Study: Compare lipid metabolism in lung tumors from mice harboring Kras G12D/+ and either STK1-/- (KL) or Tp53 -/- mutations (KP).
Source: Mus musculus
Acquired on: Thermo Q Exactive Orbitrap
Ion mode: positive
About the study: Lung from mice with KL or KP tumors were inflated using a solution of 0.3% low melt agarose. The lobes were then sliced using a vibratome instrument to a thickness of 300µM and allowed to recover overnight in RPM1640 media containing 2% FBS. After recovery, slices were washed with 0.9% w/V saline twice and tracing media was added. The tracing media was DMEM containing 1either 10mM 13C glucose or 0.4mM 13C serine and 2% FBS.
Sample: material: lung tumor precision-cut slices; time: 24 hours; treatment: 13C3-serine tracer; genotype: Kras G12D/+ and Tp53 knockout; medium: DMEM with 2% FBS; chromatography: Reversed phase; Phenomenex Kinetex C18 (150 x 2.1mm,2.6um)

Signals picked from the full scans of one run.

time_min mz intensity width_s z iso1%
1.84 278.899 9.5e5 19 - -
1.84 355.046 9.1e5 24 - -
1.84 393.109 7.8e5 18 - -
1.84 418.988 7.0e5 34 - -
1.84 351.001 7.2e6 37 - -
1.84 419.153 1.7e6 18 1 17
1.84 277.105 9.3e5 34 - -
1.84 407.095 9.3e5 20 - -
1.85 473.124 8.2e5 17 - -
1.85 329.019 8.0e5 24 - -
1.85 421.132 7.7e5 19 - -
1.87 270.001 3.4e6 38 - -
1.88 612.984 1.6e6 26 - -
1.88 444.098 1.6e6 19 - -
1.88 474.108 1.2e6 15 - -
1.88 526.101 1.0e6 17 - -
1.88 440.908 7.8e5 19 - -
1.89 448.978 5.5e6 29 - -
1.89 378.069 2.6e6 19 1 10
1.89 340.072 2.1e6 29 - -
1.89 356.045 7.5e5 25 - -
1.90 302.074 3.0e6 21 - -
1.90 694.987 8.6e5 20 - -
1.90 546.955 7.7e5 25 - -
1.91 530.981 3.9e6 27 1 14
1.91 311.089 1.0e6 35 - -
1.91 464.117 8.0e5 19 - -
1.92 366.975 3.9e6 29 - -
1.92 449.982 7.2e5 24 - -
1.94 464.952 1.1e6 26 - -
1.95 352.004 7.8e5 34 - -
1.97 384.077 1.0e6 21 - -
1.98 310.040 7.2e5 35 - -
2.01 382.949 8.3e5 26 - -
2.02 300.946 2.3e6 26 - -
2.02 531.002 9.2e5 29 - -
2.03 292.960 1.1e6 28 - -
2.10 357.131 9.1e5 31 - -
2.12 260.123 7.6e5 27 1 11
2.53 269.134 1.3e6 30 - -
2.54 274.139 3.0e6 30 - -
2.57 268.131 7.7e6 30 - -
2.57 356.142 8.5e5 28 1 15
2.60 290.113 8.9e5 27 1 13
2.72 344.984 8.0e5 91 - -
3.81 334.186 9.3e5 53 1 18
3.83 264.158 2.1e6 28 1 15
3.88 304.128 1.4e6 21 - -
3.89 370.157 8.8e5 20 - -
3.91 283.150 1.1e6 24 - -
3.93 288.154 6.7e6 21 1 14
3.94 282.146 7.7e6 25 - -
4.00 531.338 2.7e6 17 1 27
4.01 509.356 6.3e6 20 1 29
4.01 268.226 1.2e6 21 1 17
4.02 286.238 9.5e5 22 - -
4.11 287.244 2.6e6 108 - -
4.15 296.183 1.2e6 14 - -
4.17 254.173 8.4e5 15 - -
4.23 278.173 1.2e6 8 - -
4.27 309.215 8.6e5 7 1 18
4.28 298.199 7.8e5 14 - -
4.29 287.233 8.8e5 8 1 16
4.30 336.202 1.1e6 17 1 15
4.31 265.189 3.3e6 7 1 11
4.31 302.255 7.9e5 7 1 15
4.32 299.162 1.4e6 7 1 12
4.35 335.222 1.3e6 8 1 20
4.37 375.214 1.4e6 7 1 21
4.37 317.211 1.4e6 8 1 22
4.37 397.306 8.7e5 11 1 22
4.38 318.191 1.2e6 14 1 17
4.38 315.264 7.4e5 7 1 15
4.44 457.327 1.1e6 6 1 24
4.45 280.188 7.0e6 6 1 15
4.45 331.205 3.1e6 6 1 21
4.45 296.162 7.9e5 6 1 12
4.46 258.206 1.9e6 10 1 16
4.46 359.290 1.1e6 6 1 18
4.48 467.348 7.1e5 14 1 27
4.51 411.322 3.6e6 7 1 25
4.51 451.314 2.1e6 6 1 22
4.55 310.199 1.3e6 8 1 15
4.55 284.162 1.1e6 7 1 14
4.55 325.285 7.9e5 6 1 25
4.56 471.343 2.4e6 6 1 28
4.56 493.325 1.0e6 8 1 24
4.56 455.348 9.8e5 9 1 24
4.61 315.264 1.6e6 6 1 14
4.61 257.222 7.6e5 6 1 14
4.61 279.204 7.1e5 5 1 14
4.64 465.330 6.2e6 5 1 25
4.64 314.232 1.6e6 8 1 17
4.64 502.396 1.2e6 5 1 30
4.67 485.358 3.3e6 6 1 29
4.67 414.285 8.3e5 17 1 21
4.67 329.243 7.2e5 7 1 18
4.68 507.340 1.4e6 8 1 24
4.69 270.206 1.6e6 5 1 16
4.69 292.188 7.9e5 5 1 15
4.70 469.363 1.5e6 7 1 25
4.71 272.222 5.5e6 5 1 16
4.71 310.178 1.0e6 5 1 14
4.72 299.233 7.2e5 5 1 14
4.75 378.212 3.0e6 6 1 17
4.75 427.316 9.7e5 6 1 23
4.76 467.348 9.8e5 5 1 27
4.76 449.298 9.8e5 5 1 20
4.78 516.412 2.5e6 4 1 26
4.78 495.319 1.2e6 4 1 25
4.78 499.374 1.5e6 6 1 45
4.80 298.178 2.5e6 7 - -
4.81 362.217 2.6e6 13 1 17
4.81 297.253 9.1e5 5 1 19
4.82 271.227 2.5e6 14 1 19
4.84 437.337 1.1e6 6 1 29
4.87 341.232 7.8e5 7 1 18
4.88 690.502 7.2e5 7 1 37
4.89 452.249 2.0e6 11 1 18
4.89 308.183 9.5e5 5 1 14
4.89 420.272 7.9e5 31 1 25
4.90 463.314 2.0e6 5 1 24
4.90 343.259 1.8e6 6 1 17
4.90 286.201 1.8e6 5 1 17
4.90 398.290 9.3e5 27 1 25
4.91 441.332 2.1e6 7 1 26
4.91 372.274 9.3e5 8 - -
4.92 530.427 3.2e6 5 1 29
4.92 509.335 1.6e6 5 1 23
4.93 673.384 1.2e6 8 1 35
4.94 250.178 3.8e6 7 1 21
4.94 295.227 1.2e6 13 1 18
4.94 266.152 9.7e5 10 1 14
4.96 516.208 4.2e6 8 1 24
4.96 327.228 7.8e5 7 1 17
4.96 365.170 7.4e5 5 1 15
4.97 343.188 6.5e6 5 1 15
4.98 451.353 1.2e6 6 1 27
4.98 704.518 1.2e6 6 1 40
4.98 682.536 8.4e5 5 1 48
4.98 264.193 7.2e5 6 1 15
4.99 266.172 1.2e6 10 1 15
5.00 353.280 1.2e6 5 1 21
5.01 311.269 4.3e6 5 1 19
5.01 449.149 8.3e5 4 1 19
5.02 333.251 8.2e5 5 1 18
5.05 455.348 4.4e6 7 1 27
5.05 477.330 3.9e6 5 1 25
5.05 452.384 1.1e6 5 1 29
5.05 387.180 1.6e6 5 1 23
5.06 467.384 2.5e6 5 1 30
5.06 380.279 1.1e6 44 1 21
5.07 386.290 2.1e6 6 1 21
5.07 383.167 1.3e6 5 1 20
5.07 327.264 1.1e6 5 1 20
5.08 507.377 1.4e6 5 1 26
5.08 718.534 1.1e6 5 1 39
5.08 696.552 1.0e6 5 1 38
5.08 409.342 8.8e5 12 - -
5.08 408.272 8.7e5 6 1 21
5.12 411.358 1.8e6 5 1 25
5.12 451.351 1.0e6 5 1 24
5.12 512.406 8.9e5 5 1 26
5.14 310.235 2.5e6 6 1 17
5.16 360.274 7.3e5 6 1 18
5.17 467.294 2.5e6 7 1 25
5.18 441.368 9.1e5 5 1 24
5.19 469.363 5.0e6 5 1 28
5.19 491.345 4.3e6 5 1 26
5.19 659.405 1.6e6 6 1 33
5.19 404.277 9.9e5 27 1 21
5.20 382.295 4.1e6 17 - -
5.20 521.392 1.0e6 5 1 30
5.20 367.295 9.5e5 5 1 22
5.21 481.400 2.4e6 5 1 29
5.21 384.333 1.8e6 4 1 19
5.21 263.200 1.4e6 6 1 18
5.21 495.377 7.5e5 6 1 28
5.22 347.267 2.9e6 5 1 22
5.22 423.358 1.8e6 13 1 26
5.22 329.005 1.8e6 20 - -
5.22 313.237 1.8e6 6 1 18
5.22 269.175 8.8e5 6 1 14
5.25 327.008 1.9e6 19 - -
5.26 422.287 5.0e6 8 1 24
5.26 258.206 4.0e6 5 1 15
5.26 280.188 2.1e6 5 1 15
5.26 459.354 1.0e6 8 1 23
5.26 383.298 9.5e5 16 - -
5.27 425.373 2.9e6 5 1 26
5.27 465.366 1.6e6 5 1 29
5.28 256.227 1.9e6 9 1 18
5.29 644.458 7.9e5 10 1 33
5.31 425.337 1.4e6 7 1 25
5.31 441.368 7.4e5 8 - -
5.38 437.374 2.4e6 9 1 27
5.38 285.242 1.1e6 21 1 19
5.38 509.392 9.7e5 6 1 26
5.38 424.303 9.0e5 36 1 25
5.39 399.321 1.2e6 5 1 22
5.39 340.285 8.1e5 31 1 23
5.40 626.187 1.6e6 5 1 32
5.40 271.227 1.0e6 21 1 17
5.40 631.142 1.0e6 5 1 32
5.40 406.293 2.6e6 32 1 24
5.40 315.195 8.6e5 5 1 22
5.41 414.321 1.3e6 6 1 22
5.42 339.300 7.1e5 5 1 21
5.43 439.353 3.5e6 6 1 28
5.43 676.523 1.3e6 6 1 39
5.47 433.331 1.3e6 5 1 27
5.47 397.342 1.2e6 5 1 22
5.47 364.284 1.5e6 52 - -
5.48 257.222 1.6e6 5 1 15
5.48 702.500 9.6e5 7 - -
5.53 297.242 1.5e6 13 1 22
5.55 453.368 4.1e6 6 1 28
5.55 690.539 1.3e6 5 1 40
5.55 409.342 1.2e6 7 1 27
5.55 477.366 7.2e5 9 1 25
5.58 734.526 9.8e5 6 1 38
5.59 344.280 3.5e6 4 1 21
5.59 435.319 1.1e6 4 1 23
5.59 428.337 8.1e5 6 1 20
5.60 413.337 3.0e6 5 1 24
5.60 319.224 9.1e5 5 1 16
5.60 690.499 1.4e6 6 1 36
5.62 387.193 3.0e6 5 1 20
5.62 381.251 1.5e6 4 1 18
5.63 402.343 7.5e5 3 1 25
5.64 646.473 1.7e6 6 1 32
5.64 261.181 1.1e6 5 - -
5.64 353.315 8.5e5 4 1 20
5.65 279.232 4.1e6 8 1 18
5.65 289.179 9.4e5 12 1 21
5.65 441.368 7.9e5 10 1 25
5.66 685.583 1.3e6 4 1 40
5.67 602.447 2.1e6 6 1 26
5.67 311.126 1.9e6 7 1 13
5.68 594.160 5.7e6 5 1 33
5.68 411.358 2.2e6 5 1 25
5.68 332.279 7.5e5 8 1 16
5.69 270.315 2.9e6 8 1 20
5.71 271.274 2.5e6 8 1 16
5.72 558.421 2.0e6 6 1 28
5.73 404.277 8.1e5 6 1 23
5.73 371.326 7.4e5 8 1 23
5.74 293.208 2.5e6 6 1 16
5.74 253.216 2.1e6 8 1 19
5.74 294.206 1.6e6 5 1 18
5.74 388.305 2.9e6 6 1 21
5.74 514.395 2.1e6 6 1 25
5.74 288.253 9.3e5 8 1 20
5.76 440.277 1.0e6 5 1 20
5.77 423.358 2.9e6 6 1 25
5.77 445.340 9.2e5 5 1 25
5.79 303.232 1.6e6 7 1 20
5.80 470.368 2.1e6 6 1 22
5.81 449.334 2.2e6 4 1 24
5.81 486.401 1.3e6 5 1 26
5.82 427.353 7.3e6 5 1 26
5.82 327.078 1.5e6 5 1 20
5.84 426.342 1.9e6 6 - -
5.84 279.195 1.4e6 10 1 15
5.85 253.214 1.9e6 5 - -
5.85 328.215 1.6e6 5 1 15
5.85 404.292 1.1e6 15 - -
5.86 355.152 2.1e6 6 1 16
5.86 323.267 1.7e6 7 1 17
5.88 352.321 7.6e6 11 1 24
5.88 334.310 1.6e6 11 1 23
5.88 350.305 6.5e6 28 1 24
5.88 392.313 2.1e6 10 1 22
5.89 256.144 1.4e6 5 1 13
5.89 382.316 1.3e6 6 1 15
5.89 748.541 9.7e5 5 1 20
5.90 291.195 4.3e6 5 1 19
5.90 370.295 2.4e6 7 1 21
5.90 644.494 1.4e6 5 1 37
5.90 331.188 8.8e5 5 1 19
5.90 724.450 7.6e5 5 1 34
5.91 341.305 1.5e6 25 1 21
5.92 600.468 2.7e6 5 1 32
5.92 425.373 2.5e6 5 1 24
5.92 355.284 1.7e6 9 1 20
5.92 680.424 1.0e6 5 1 34
5.92 484.384 9.7e5 8 1 28
5.93 556.441 4.6e6 5 1 29
5.93 388.342 4.5e6 9 1 24
5.93 377.196 3.4e6 5 1 16
5.93 410.324 2.5e6 10 1 22
5.93 297.240 2.2e6 5 1 14
5.93 704.515 2.0e6 5 1 38
5.93 354.300 2.0e6 6 1 20
5.93 321.240 9.5e5 28 1 20
5.94 355.214 6.9e6 5 1 16
5.94 292.284 4.1e6 5 1 17
5.94 372.241 1.7e6 5 1 18
5.94 636.398 1.3e6 5 1 36
5.94 517.371 7.6e5 5 1 21
5.94 512.415 6.9e6 5 1 27
5.94 592.372 1.7e6 5 1 28
5.94 399.178 1.4e6 5 1 19
5.95 548.346 2.9e6 5 1 24
5.95 321.263 1.2e6 6 1 21
5.96 504.320 8.2e6 5 1 23
5.96 416.267 7.9e6 5 1 18
5.96 363.310 7.2e6 5 1 19
5.96 421.223 5.0e6 5 1 19
5.96 660.489 3.4e6 5 1 36
5.96 465.249 2.9e6 5 1 19
5.96 429.318 2.2e6 5 1 23
5.96 407.336 1.7e6 5 1 21
5.96 399.241 1.5e6 5 1 20
5.96 473.344 1.4e6 5 1 24
5.96 440.357 1.2e6 7 1 19
5.96 385.292 1.0e6 5 1 19
5.96 341.266 9.9e5 5 1 21
5.96 443.267 8.9e5 4 1 16
5.97 348.289 2.6e6 11 1 21
5.97 388.282 1.5e6 5 1 24
5.97 443.205 1.0e6 5 1 19
5.98 349.273 1.0e6 7 1 23
5.99 384.310 5.1e6 18 1 25
6.00 406.292 3.5e6 28 1 23
6.00 365.136 7.2e5 6 1 19
6.01 616.463 4.5e6 5 1 33
6.01 443.359 9.9e5 29 - -
6.01 343.154 7.9e5 7 1 27
6.01 437.373 6.8e6 5 1 29
6.01 459.355 2.1e6 5 1 24
6.01 496.422 7.2e5 6 1 30
6.03 299.258 1.7e6 30 - -
6.03 277.237 1.6e6 7 1 14
6.03 269.247 1.6e6 5 1 18
6.04 274.274 4.2e6 7 1 16
6.05 288.253 1.7e6 6 1 17
6.05 414.321 1.6e6 7 1 25
6.05 335.165 1.3e6 6 1 16
6.05 396.332 8.1e5 8 - -
6.06 572.437 4.7e6 5 1 31
6.06 357.147 1.1e6 8 1 19
6.06 466.292 1.0e6 6 1 22
6.07 463.350 2.4e6 5 1 27
6.07 342.300 1.2e6 22 1 18
6.07 500.417 1.2e6 5 1 27
6.07 324.289 8.4e5 21 - -
6.08 445.374 1.1e6 25 - -
6.08 413.230 1.1e6 5 1 19
6.09 408.308 6.4e6 23 1 23
6.10 528.410 4.4e6 5 1 31
6.11 307.263 7.5e5 6 1 23
6.12 396.311 2.6e6 5 1 22
6.15 546.308 3.4e6 5 1 24
6.15 361.273 1.9e6 5 1 25
6.15 586.301 9.6e5 5 1 29
6.15 484.384 4.6e6 6 1 24
6.15 390.297 3.1e6 15 1 21
6.15 564.319 1.2e6 5 1 28
6.15 427.364 1.2e6 13 1 22
6.16 291.253 8.5e5 9 1 18
6.17 354.300 1.3e6 6 1 23
6.18 489.298 4.2e6 6 1 23
6.18 511.280 7.7e5 5 1 25
6.19 355.224 2.5e6 5 1 17
6.22 440.358 4.3e6 5 1 20
6.22 421.232 3.1e6 5 1 19
6.22 417.336 2.5e6 5 1 27
6.22 299.162 1.5e6 5 1 14
6.22 289.154 2.0e6 6 1 13
6.22 533.336 9.9e5 4 1 28
6.22 404.277 9.4e5 8 1 26
6.23 382.295 3.6e6 14 1 25
6.23 383.204 1.2e6 6 1 21
6.24 361.222 4.9e6 6 1 20
6.24 337.273 2.1e6 6 1 20
6.24 313.143 2.0e6 6 1 21
6.24 259.154 1.2e6 5 1 17
6.24 335.125 9.4e5 5 1 20
6.26 603.293 4.9e6 5 1 29
6.26 579.292 3.2e6 5 1 29
6.26 458.292 2.7e6 5 1 22
6.26 476.303 2.1e6 5 1 21
6.26 597.303 1.7e6 5 1 30
6.26 643.285 1.7e6 5 1 28
6.26 422.287 1.5e6 20 1 22
6.26 498.285 1.3e6 5 1 23
6.26 667.285 1.2e6 5 1 32
6.26 619.285 1.0e6 5 1 29
6.27 627.292 2.9e6 5 1 34
6.27 621.303 2.6e6 5 1 31
6.27 645.303 1.4e6 5 1 32
6.27 304.289 1.4e6 5 1 21
6.27 385.273 1.3e6 5 1 23
6.27 440.282 1.2e6 5 1 24
6.29 396.332 2.9e6 5 1 21
6.29 492.308 2.0e6 5 1 23
6.29 440.337 1.4e6 6 1 25
6.29 718.531 9.4e5 5 1 32
6.29 379.305 7.3e5 6 1 26
